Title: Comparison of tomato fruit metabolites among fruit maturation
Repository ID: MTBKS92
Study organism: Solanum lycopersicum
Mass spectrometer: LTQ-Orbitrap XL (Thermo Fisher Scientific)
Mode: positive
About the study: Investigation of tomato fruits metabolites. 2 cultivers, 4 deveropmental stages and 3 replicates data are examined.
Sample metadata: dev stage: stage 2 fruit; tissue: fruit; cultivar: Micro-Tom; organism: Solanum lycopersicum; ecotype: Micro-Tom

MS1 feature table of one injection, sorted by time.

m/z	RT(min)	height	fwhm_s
217.542	10.57	5.2e4	23
448.218	10.57	4.8e4	13
295.102	10.62	1.4e5	20
1014.366	10.62	8.8e4	10
235.176	10.62	6.6e4	6
218.102	10.62	6.2e4	13
822.339	10.62	5.9e4	8
420.197	10.62	5.5e4	6
403.160	10.62	4.2e4	11
276.180	10.65	2.2e5	15
806.308	10.65	1.5e5	9
508.202	10.65	9.0e4	12
322.186	10.67	4.7e4	19
360.129	10.67	4.6e4	12
177.055	10.70	6.1e4	12
160.133	10.70	4.6e4	12
340.160	10.72	1.9e5	20
565.291	10.72	5.0e4	10
327.434	10.72	4.2e4	11
852.313	10.75	2.3e5	10
434.202	10.75	5.9e4	14
377.196	10.75	3.8e4	12
241.107	10.78	8.8e4	15
344.170	10.78	8.6e4	15
522.218	10.78	7.7e4	14
568.260	10.84	1.6e5	19
235.184	10.84	8.9e4	9
376.160	10.84	7.3e4	13
199.145	10.84	4.2e4	9
378.044	10.84	3.8e4	31
177.112	10.87	1.8e5	16
457.112	10.87	9.3e4	16
159.102	10.87	9.2e4	15
199.180	10.87	7.6e4	75
822.303	10.87	7.5e4	13
340.197	10.87	4.1e4	13
175.097	10.90	2.8e5	7
209.117	10.93	3.5e5	15
157.086	10.99	1.1e5	15
337.149	10.99	7.3e4	13
